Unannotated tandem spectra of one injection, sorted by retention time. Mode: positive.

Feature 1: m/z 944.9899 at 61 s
m/z:944.9906, y:100 / m/z:744.4521, y:56 / m/z:442.4754, y:53 / m/z:667.4902, y:51 / m/z:744.7073, y:50 / m/z:871.9099, y:49 / m/z:750.4426, y:45 / m/z:727.8324, y:43 / m/z:755.0072, y:42 / m/z:826.7102, y:36 / m/z:746.2614, y:35 / m/z:725.7990, y:34 / m/z:783.7048, y:31 / m/z:760.3538, y:26 / m/z:601.3207, y:21 / m/z:722.9280, y:20

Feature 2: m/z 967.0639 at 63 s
m/z:922.0041, y:100 / m/z:923.0005, y:25 / m/z:576.7852, y:17 / m/z:838.2868, y:14 / m/z:909.2471, y:14 / m/z:924.0149, y:14 / m/z:786.8898, y:13 / m/z:950.6770, y:13 / m/z:868.6051, y:12 / m/z:916.3420, y:11 / m/z:669.8785, y:11 / m/z:912.8031, y:11 / m/z:931.6955, y:10 / m/z:630.7637, y:10 / m/z:703.4766, y:7 / m/z:927.1936, y:7 / m/z:925.3583, y:6 / m/z:924.3900, y:5

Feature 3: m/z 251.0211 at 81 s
m/z:107.0500, y:100 / m/z:123.0111, y:24 / m/z:191.0860, y:22 / m/z:105.0732, y:21 / m/z:99.9855, y:21 / m/z:143.0421, y:20 / m/z:166.9434, y:20 / m/z:234.1227, y:19 / m/z:179.0905, y:19 / m/z:185.9327, y:19 / m/z:115.9658, y:18 / m/z:87.9390, y:17 / m/z:108.0542, y:17 / m/z:157.0432, y:16 / m/z:136.0069, y:16 / m/z:157.1030, y:16 / m/z:192.8760, y:15 / m/z:181.9837, y:15 / m/z:221.1051, y:14 / m/z:192.9281, y:14 / m/z:202.9681, y:12 / m/z:170.9945, y:12 / m/z:220.8655, y:11 / m/z:207.9373, y:11

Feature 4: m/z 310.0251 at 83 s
m/z:136.9206, y:100 / m/z:143.0363, y:36 / m/z:172.9409, y:32 / m/z:260.9710, y:31 / m/z:306.9746, y:30 / m/z:190.9530, y:27 / m/z:181.0174, y:26 / m/z:252.9463, y:25 / m/z:143.0826, y:24 / m/z:262.9891, y:23 / m/z:154.9328, y:20 / m/z:195.9557, y:20 / m/z:213.9697, y:20 / m/z:170.0614, y:19 / m/z:119.0897, y:19 / m/z:141.0143, y:19 / m/z:120.0734, y:18 / m/z:233.0581, y:18 / m/z:192.9198, y:17 / m/z:208.9630, y:17 / m/z:298.8660, y:17 / m/z:144.0459, y:16 / m/z:185.0247, y:16 / m/z:192.8755, y:16 / m/z:196.8621, y:16 / m/z:200.9459, y:16 / m/z:227.0142, y:16 / m/z:288.9619, y:16

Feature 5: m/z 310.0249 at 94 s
m/z:136.9214, y:100 / m/z:154.9309, y:52 / m/z:171.0324, y:26 / m/z:161.0486, y:21 / m/z:189.0408, y:21 / m/z:143.0365, y:18 / m/z:128.9840, y:15 / m/z:243.0150, y:15 / m/z:172.9046, y:14 / m/z:222.9970, y:14 / m/z:207.0540, y:13 / m/z:137.9914, y:12 / m/z:169.0196, y:12 / m/z:244.9641, y:12 / m/z:251.1325, y:11 / m/z:136.0741, y:11 / m/z:172.9446, y:11 / m/z:182.9944, y:11 / m/z:153.0262, y:11 / m/z:268.9185, y:11 / m/z:138.9216, y:11 / m/z:195.9527, y:11 / m/z:116.0729, y:10 / m/z:179.0583, y:10 / m/z:210.9040, y:10 / m/z:225.0673, y:10 / m/z:141.0236, y:10 / m/z:300.9061, y:10

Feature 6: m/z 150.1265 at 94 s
m/z:135.1031, y:100 / m/z:150.1278, y:35 / m/z:120.0789, y:34 / m/z:134.0957, y:32 / m/z:125.0011, y:12 / m/z:133.0913, y:11 / m/z:132.0647, y:10 / m/z:126.9399, y:10 / m/z:134.9367, y:9 / m/z:116.9299, y:7 / m/z:136.9833, y:4

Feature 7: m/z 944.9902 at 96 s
m/z:944.9957, y:100 / m/z:557.0167, y:56 / m/z:394.0171, y:49 / m/z:507.5024, y:46 / m/z:196.9458, y:45 / m/z:167.0667, y:44 / m/z:89.0415, y:39 / m/z:606.7549, y:38 / m/z:670.8623, y:36 / m/z:523.9895, y:35 / m/z:600.7548, y:34 / m/z:726.8663, y:30 / m/z:652.6575, y:28 / m/z:673.0301, y:28 / m/z:261.1364, y:26 / m/z:926.8174, y:26 / m/z:63.9169, y:23 / m/z:652.7643, y:23 / m/z:803.9802, y:23 / m/z:931.0998, y:22 / m/z:943.3336, y:17 / m/z:710.3073, y:16 / m/z:941.3420, y:15

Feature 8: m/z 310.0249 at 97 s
m/z:136.9220, y:100 / m/z:154.9312, y:52 / m/z:171.0296, y:47 / m/z:172.9408, y:28 / m/z:143.0389, y:28 / m/z:189.0444, y:23 / m/z:153.0206, y:21 / m/z:154.0250, y:18 / m/z:192.8800, y:16 / m/z:161.0499, y:14 / m/z:163.0068, y:12 / m/z:207.0589, y:12 / m/z:110.9735, y:11 / m/z:182.9380, y:11 / m/z:269.0001, y:11 / m/z:114.0598, y:10 / m/z:273.1483, y:10 / m/z:144.0387, y:10 / m/z:241.0058, y:10 / m/z:133.0615, y:10 / m/z:156.9362, y:10 / m/z:272.8359, y:10 / m/z:174.0265, y:9 / m/z:182.9003, y:9 / m/z:154.8932, y:9 / m/z:155.1682, y:9 / m/z:168.9498, y:9 / m/z:224.9837, y:9

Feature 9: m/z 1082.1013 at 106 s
m/z:144.0798, y:100 / m/z:161.1087, y:50 / m/z:162.1129, y:42 / m/z:145.0858, y:34 / m/z:893.7769, y:14 / m/z:974.2552, y:13 / m/z:862.7438, y:11 / m/z:753.9963, y:11 / m/z:1050.0027, y:10 / m/z:922.0014, y:9 / m/z:944.9850, y:8 / m/z:943.9663, y:8 / m/z:566.0527, y:8 / m/z:1007.1777, y:7 / m/z:146.0616, y:5

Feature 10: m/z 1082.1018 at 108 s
m/z:161.1058, y:100 / m/z:144.0808, y:63 / m/z:162.1077, y:27 / m/z:158.0598, y:17 / m/z:115.0546, y:15 / m/z:145.0871, y:14 / m/z:913.6996, y:13 / m/z:146.0930, y:12 / m/z:135.0570, y:11 / m/z:945.0039, y:11 / m/z:860.2092, y:10 / m/z:919.0011, y:10 / m/z:922.0322, y:8 / m/z:944.0192, y:7 / m/z:827.6957, y:7 / m/z:960.6625, y:5

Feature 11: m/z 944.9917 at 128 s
m/z:945.0010, y:100 / m/z:785.7570, y:28 / m/z:107.9726, y:26 / m/z:680.0746, y:23 / m/z:317.1166, y:21 / m/z:791.2335, y:18 / m/z:929.5767, y:18 / m/z:796.9706, y:17 / m/z:524.8740, y:16 / m/z:108.0850, y:13 / m/z:534.2349, y:13 / m/z:806.6746, y:13 / m/z:563.2107, y:9 / m/z:922.0439, y:7 / m/z:936.4276, y:7

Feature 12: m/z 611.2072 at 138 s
m/z:317.0990, y:100 / m/z:476.8003, y:14 / m/z:552.1575, y:13 / m/z:346.8920, y:12 / m/z:412.9128, y:11 / m/z:449.1575, y:11 / m/z:376.8314, y:11 / m/z:585.8162, y:11 / m/z:471.9413, y:10 / m/z:515.4518, y:10 / m/z:488.9006, y:10 / m/z:317.1453, y:9 / m/z:491.9416, y:9 / m/z:318.1040, y:8 / m/z:410.7399, y:8 / m/z:521.4788, y:8 / m/z:557.8211, y:8 / m/z:200.1654, y:7 / m/z:384.9256, y:7 / m/z:446.9543, y:6 / m/z:428.9423, y:5

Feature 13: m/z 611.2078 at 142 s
m/z:317.0963, y:100 / m/z:318.1013, y:25 / m/z:353.8880, y:11 / m/z:436.9383, y:11 / m/z:496.3699, y:10 / m/z:310.9592, y:9 / m/z:408.8141, y:9 / m/z:395.7459, y:9 / m/z:425.0559, y:9 / m/z:206.0105, y:8 / m/z:287.1041, y:8 / m/z:461.4637, y:8 / m/z:211.0628, y:7 / m/z:319.1206, y:6 / m/z:449.8958, y:6 / m/z:467.5545, y:6 / m/z:317.7303, y:5 / m/z:393.0307, y:5 / m/z:317.1652, y:5 / m/z:447.3666, y:5 / m/z:377.1443, y:5 / m/z:314.3021, y:4 / m/z:317.9113, y:4 / m/z:318.0603, y:4 / m/z:495.0760, y:4 / m/z:317.2303, y:4

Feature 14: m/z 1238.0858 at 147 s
m/z:317.0969, y:100 / m/z:318.1042, y:30 / m/z:1000.0861, y:14 / m/z:320.0770, y:14 / m/z:257.0620, y:12 / m/z:319.1056, y:12 / m/z:211.0541, y:11 / m/z:973.7595, y:11 / m/z:968.6552, y:11 / m/z:1086.7092, y:9 / m/z:321.3448, y:9 / m/z:1140.6597, y:8 / m/z:323.6643, y:7 / m/z:582.4443, y:7 / m/z:321.0880, y:6

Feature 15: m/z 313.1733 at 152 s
m/z:253.1157, y:100 / m/z:209.1268, y:82 / m/z:223.1429, y:44 / m/z:210.1277, y:34 / m/z:208.1190, y:29 / m/z:268.1451, y:24 / m/z:195.1077, y:22 / m/z:194.1053, y:20 / m/z:254.1612, y:18 / m/z:127.0117, y:16 / m/z:238.1258, y:15 / m/z:161.0765, y:15 / m/z:193.1310, y:15 / m/z:211.1407, y:15 / m/z:224.1479, y:14 / m/z:235.1053, y:14 / m/z:238.9249, y:14 / m/z:247.9640, y:14 / m/z:165.1022, y:14 / m/z:178.0798, y:14 / m/z:206.0932, y:14 / m/z:239.1280, y:14 / m/z:95.0861, y:13 / m/z:107.0468, y:13 / m/z:180.1016, y:13 / m/z:180.0318, y:13 / m/z:237.1180, y:12 / m/z:260.9276, y:12

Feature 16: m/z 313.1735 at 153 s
m/z:209.1278, y:100 / m/z:253.1172, y:79 / m/z:210.1346, y:64 / m/z:223.1427, y:61 / m/z:268.1384, y:61 / m/z:195.1106, y:54 / m/z:254.1212, y:37 / m/z:194.1020, y:37 / m/z:178.0826, y:33 / m/z:208.1166, y:32 / m/z:207.1060, y:29 / m/z:180.1085, y:27 / m/z:164.0973, y:26 / m/z:269.1519, y:24 / m/z:175.0397, y:22 / m/z:224.1509, y:21 / m/z:105.0357, y:20 / m/z:153.0117, y:20 / m/z:240.1356, y:19 / m/z:134.0575, y:19 / m/z:193.0913, y:19 / m/z:237.1197, y:19 / m/z:156.9884, y:18 / m/z:223.1067, y:18 / m/z:166.0870, y:16 / m/z:179.0920, y:16 / m/z:215.1417, y:16 / m/z:255.1776, y:16

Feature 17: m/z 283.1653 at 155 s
m/z:209.1266, y:100 / m/z:224.1483, y:50 / m/z:223.1449, y:29 / m/z:210.1306, y:19 / m/z:194.1075, y:15 / m/z:178.0780, y:14 / m/z:172.9389, y:14 / m/z:199.0829, y:13 / m/z:220.0324, y:13 / m/z:165.0768, y:13 / m/z:195.1265, y:13 / m/z:132.9561, y:12 / m/z:122.0705, y:12 / m/z:253.1164, y:12 / m/z:119.0160, y:12 / m/z:147.0617, y:11 / m/z:283.1656, y:11 / m/z:166.0806, y:11 / m/z:208.1240, y:11 / m/z:161.9872, y:11 / m/z:168.0510, y:10 / m/z:208.0809, y:10 / m/z:260.9278, y:10 / m/z:196.9126, y:9 / m/z:237.8804, y:9 / m/z:225.1483, y:9 / m/z:179.0933, y:9 / m/z:185.1359, y:9

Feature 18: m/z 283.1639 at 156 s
m/z:209.1266, y:100 / m/z:194.1051, y:26 / m/z:165.0803, y:17 / m/z:253.1120, y:16 / m/z:208.1202, y:15 / m/z:225.1544, y:14 / m/z:224.1536, y:13 / m/z:207.1059, y:12 / m/z:210.1348, y:10 / m/z:148.0721, y:10 / m/z:121.1071, y:9 / m/z:235.1105, y:8 / m/z:201.0476, y:8 / m/z:223.1034, y:8 / m/z:211.1359, y:8 / m/z:238.9343, y:8 / m/z:106.0403, y:8 / m/z:117.0678, y:8 / m/z:268.1420, y:7 / m/z:216.9251, y:7 / m/z:113.0632, y:7 / m/z:141.0640, y:7 / m/z:180.1015, y:7 / m/z:121.0655, y:7 / m/z:151.0291, y:7 / m/z:178.0818, y:7 / m/z:188.0910, y:7 / m/z:205.1402, y:7

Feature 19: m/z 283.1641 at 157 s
m/z:209.1265, y:100 / m/z:224.1505, y:32 / m/z:223.1429, y:28 / m/z:194.1055, y:25 / m/z:253.1179, y:17 / m/z:165.0770, y:16 / m/z:268.1430, y:15 / m/z:208.1197, y:15 / m/z:210.1310, y:15 / m/z:164.0656, y:14 / m/z:195.1089, y:13 / m/z:235.1091, y:12 / m/z:136.0652, y:12 / m/z:131.0012, y:9 / m/z:196.1006, y:9 / m/z:203.9702, y:9 / m/z:148.0788, y:9 / m/z:219.1121, y:9 / m/z:99.0088, y:9 / m/z:202.9511, y:9 / m/z:164.0927, y:8 / m/z:176.9794, y:8 / m/z:255.0809, y:8 / m/z:223.0715, y:8 / m/z:178.0853, y:8 / m/z:216.9241, y:8 / m/z:213.0100, y:8 / m/z:180.1279, y:8

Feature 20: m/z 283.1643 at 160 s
m/z:209.1276, y:100 / m/z:194.1042, y:30 / m/z:224.1500, y:26 / m/z:210.1306, y:18 / m/z:223.1438, y:17 / m/z:253.1187, y:14 / m/z:165.0767, y:10 / m/z:178.0868, y:9 / m/z:223.1060, y:6 / m/z:180.0995, y:5 / m/z:235.1060, y:5 / m/z:166.0822, y:5 / m/z:193.0928, y:5 / m/z:208.1170, y:4 / m/z:207.1141, y:4 / m/z:136.0613, y:4 / m/z:269.1376, y:4 / m/z:134.0966, y:4 / m/z:148.0754, y:3 / m/z:191.1154, y:3 / m/z:225.1542, y:3 / m/z:254.1199, y:3 / m/z:216.9288, y:3 / m/z:164.1010, y:3 / m/z:224.1041, y:3 / m/z:108.0602, y:3 / m/z:130.9853, y:2 / m/z:107.0468, y:2

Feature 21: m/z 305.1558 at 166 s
m/z:305.1562, y:100 / m/z:257.9937, y:22 / m/z:176.0700, y:15 / m/z:194.9682, y:12 / m/z:120.0561, y:11 / m/z:140.0778, y:11 / m/z:147.1100, y:11 / m/z:199.9150, y:11 / m/z:228.0699, y:11 / m/z:261.9963, y:11 / m/z:125.0770, y:10 / m/z:129.1041, y:10 / m/z:179.0774, y:10 / m/z:203.1442, y:10 / m/z:120.0801, y:10 / m/z:186.0035, y:10 / m/z:98.9753, y:9 / m/z:212.1080, y:9 / m/z:239.9569, y:9 / m/z:262.9185, y:9 / m/z:274.1233, y:9 / m/z:177.0694, y:9 / m/z:233.0676, y:9 / m/z:234.9398, y:9 / m/z:178.0827, y:9 / m/z:134.9439, y:9 / m/z:142.0515, y:9 / m/z:260.0607, y:9

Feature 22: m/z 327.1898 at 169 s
m/z:209.1290, y:100 / m/z:223.1431, y:77 / m/z:210.1345, y:60 / m/z:253.1189, y:54 / m/z:224.1398, y:42 / m/z:208.1164, y:40 / m/z:268.1402, y:38 / m/z:223.1026, y:33 / m/z:191.1124, y:30 / m/z:254.1217, y:27 / m/z:252.8988, y:25 / m/z:159.0898, y:24 / m/z:157.0581, y:23 / m/z:100.9929, y:21 / m/z:196.1257, y:21 / m/z:107.0509, y:21 / m/z:152.0531, y:20 / m/z:178.0884, y:20 / m/z:186.9898, y:20 / m/z:246.1837, y:20 / m/z:267.1349, y:20 / m/z:194.1063, y:20 / m/z:202.8519, y:20 / m/z:269.1412, y:20 / m/z:129.0971, y:19 / m/z:204.0356, y:19 / m/z:301.1549, y:19 / m/z:102.0516, y:19

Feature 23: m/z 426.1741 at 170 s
m/z:128.0713, y:100 / m/z:216.0845, y:50 / m/z:187.0577, y:39 / m/z:143.0953, y:37 / m/z:141.0550, y:31 / m/z:114.0566, y:23 / m/z:145.0494, y:20 / m/z:141.0153, y:19 / m/z:100.0767, y:18 / m/z:147.0444, y:18 / m/z:426.1746, y:16 / m/z:148.0562, y:15 / m/z:359.7145, y:14 / m/z:142.0608, y:14 / m/z:144.1009, y:13 / m/z:173.0889, y:13 / m/z:115.1187, y:13 / m/z:323.0342, y:13 / m/z:257.7419, y:12 / m/z:271.0081, y:12 / m/z:175.0388, y:12 / m/z:193.9245, y:12 / m/z:246.0745, y:12 / m/z:110.0303, y:12 / m/z:164.0350, y:12 / m/z:191.1079, y:12 / m/z:117.0613, y:11 / m/z:173.0433, y:11

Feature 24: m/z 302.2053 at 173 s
m/z:143.1223, y:100 / m/z:209.0093, y:91 / m/z:190.0970, y:62 / m/z:264.9618, y:56 / m/z:188.0092, y:55 / m/z:101.9512, y:55 / m/z:164.1015, y:55 / m/z:212.0036, y:55 / m/z:228.0662, y:55 / m/z:112.0877, y:54 / m/z:278.0683, y:54 / m/z:119.0898, y:53 / m/z:177.1146, y:53 / m/z:202.9938, y:52 / m/z:221.0077, y:51 / m/z:149.0813, y:50 / m/z:197.0103, y:50 / m/z:262.9238, y:49 / m/z:253.0921, y:48 / m/z:257.9179, y:48 / m/z:129.0995, y:46 / m/z:178.0880, y:45 / m/z:167.0773, y:44 / m/z:243.0620, y:44 / m/z:91.0528, y:42 / m/z:121.0284, y:42 / m/z:189.0339, y:41 / m/z:127.0253, y:40

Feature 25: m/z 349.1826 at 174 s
m/z:349.1819, y:100 / m/z:183.1153, y:10 / m/z:246.0340, y:9 / m/z:246.1120, y:9 / m/z:211.1553, y:9 / m/z:201.0589, y:9 / m/z:203.0136, y:9 / m/z:276.8846, y:9 / m/z:127.0813, y:8 / m/z:235.0952, y:8 / m/z:257.0396, y:8 / m/z:302.9120, y:8 / m/z:345.0114, y:8 / m/z:138.9987, y:8 / m/z:322.0764, y:8 / m/z:185.1033, y:8 / m/z:182.0617, y:8 / m/z:300.1371, y:8 / m/z:310.1034, y:8 / m/z:242.0514, y:8 / m/z:136.0464, y:7 / m/z:211.1148, y:7 / m/z:252.9464, y:7 / m/z:267.1203, y:7 / m/z:132.0626, y:7 / m/z:201.1238, y:7 / m/z:151.0413, y:7 / m/z:227.0304, y:7

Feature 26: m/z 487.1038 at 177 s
m/z:255.0455, y:100 / m/z:211.0604, y:40 / m/z:331.1544, y:29 / m/z:212.0576, y:25 / m/z:437.0672, y:24 / m/z:394.1638, y:24 / m/z:193.0056, y:21 / m/z:265.0748, y:21 / m/z:247.0778, y:21 / m/z:224.1042, y:20 / m/z:205.0803, y:19 / m/z:256.0960, y:19 / m/z:432.0391, y:19 / m/z:173.1263, y:19 / m/z:255.0815, y:19 / m/z:187.1069, y:18 / m/z:202.1298, y:18 / m/z:421.0811, y:18 / m/z:247.1059, y:18 / m/z:292.1370, y:18 / m/z:349.1269, y:17 / m/z:185.1033, y:17 / m/z:197.1276, y:17 / m/z:239.0266, y:17 / m/z:256.0533, y:17 / m/z:266.0285, y:17 / m/z:173.0933, y:17 / m/z:215.1418, y:16

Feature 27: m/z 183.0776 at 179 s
m/z:168.0703, y:100 / m/z:129.0691, y:44 / m/z:101.9522, y:35 / m/z:107.0510, y:26 / m/z:126.0447, y:26 / m/z:113.0399, y:26 / m/z:169.0664, y:26 / m/z:124.0751, y:25 / m/z:181.1819, y:24 / m/z:161.0084, y:23 / m/z:98.9613, y:22 / m/z:100.9909, y:22 / m/z:97.9661, y:22 / m/z:104.0314, y:22 / m/z:121.0611, y:22 / m/z:154.9775, y:22 / m/z:133.0570, y:22 / m/z:116.0537, y:21 / m/z:115.0568, y:20 / m/z:165.9703, y:20 / m/z:181.0721, y:19 / m/z:115.9680, y:19 / m/z:163.0273, y:18 / m/z:98.9791, y:17 / m/z:126.9646, y:17 / m/z:127.9690, y:17 / m/z:116.9688, y:16 / m/z:139.9599, y:16

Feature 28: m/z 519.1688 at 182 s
m/z:197.0414, y:100 / m/z:271.0811, y:83 / m/z:198.0420, y:51 / m/z:239.0596, y:39 / m/z:332.0167, y:34 / m/z:240.0501, y:32 / m/z:345.0862, y:27 / m/z:166.9974, y:24 / m/z:452.1398, y:24 / m/z:255.0905, y:24 / m/z:130.0917, y:22 / m/z:159.9746, y:22 / m/z:260.1117, y:22 / m/z:352.9861, y:22 / m/z:373.1160, y:22 / m/z:413.0742, y:22 / m/z:187.1014, y:21 / m/z:155.1138, y:20 / m/z:329.2159, y:20 / m/z:450.7697, y:20 / m/z:180.1013, y:20 / m/z:407.0051, y:20 / m/z:150.9630, y:19 / m/z:396.1100, y:19 / m/z:445.0247, y:19 / m/z:187.1395, y:18 / m/z:373.8468, y:18 / m/z:220.0057, y:18

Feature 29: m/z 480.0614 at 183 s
m/z:155.0317, y:100 / m/z:187.0024, y:60 / m/z:107.0488, y:45 / m/z:205.0172, y:32 / m/z:188.0078, y:24 / m/z:127.0369, y:17 / m/z:261.9444, y:16 / m/z:371.0736, y:15 / m/z:122.0261, y:14 / m/z:207.1115, y:14 / m/z:288.0725, y:14 / m/z:468.0663, y:13 / m/z:182.0831, y:13 / m/z:252.1619, y:13 / m/z:413.1267, y:13 / m/z:156.0360, y:12 / m/z:232.0351, y:12 / m/z:143.0849, y:12 / m/z:232.0620, y:12 / m/z:235.0890, y:12 / m/z:214.1220, y:12 / m/z:355.1205, y:12 / m/z:183.1159, y:12 / m/z:222.0148, y:12 / m/z:306.9885, y:12 / m/z:400.0290, y:11 / m/z:108.0507, y:11 / m/z:133.0569, y:11

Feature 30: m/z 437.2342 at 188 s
m/z:437.2365, y:100 / m/z:143.0930, y:21 / m/z:128.0705, y:17 / m/z:230.0979, y:11 / m/z:209.0802, y:9 / m/z:100.0741, y:8 / m/z:147.0456, y:8 / m/z:394.1898, y:8 / m/z:354.6631, y:7 / m/z:279.0046, y:7 / m/z:140.1082, y:6 / m/z:231.1078, y:6 / m/z:147.0760, y:6 / m/z:153.1027, y:6 / m/z:179.0702, y:6 / m/z:307.9272, y:6 / m/z:115.0589, y:6 / m/z:237.9599, y:6 / m/z:299.1860, y:6 / m/z:225.1003, y:6 / m/z:97.9660, y:6 / m/z:121.0655, y:6 / m/z:169.0443, y:6 / m/z:114.0543, y:6 / m/z:129.1061, y:6 / m/z:110.0282, y:6 / m/z:153.0338, y:6 / m/z:207.1030, y:6

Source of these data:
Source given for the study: Scleractinia
Acquired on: maXis
Preparation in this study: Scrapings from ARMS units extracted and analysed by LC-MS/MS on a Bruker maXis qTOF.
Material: ARMS unit scrapings
Setting: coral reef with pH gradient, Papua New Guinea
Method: maXis qTOF LC-MS
Dataset: Papua New Guinea pH gradient ARMS
Keywords: marine, coral, ARMS
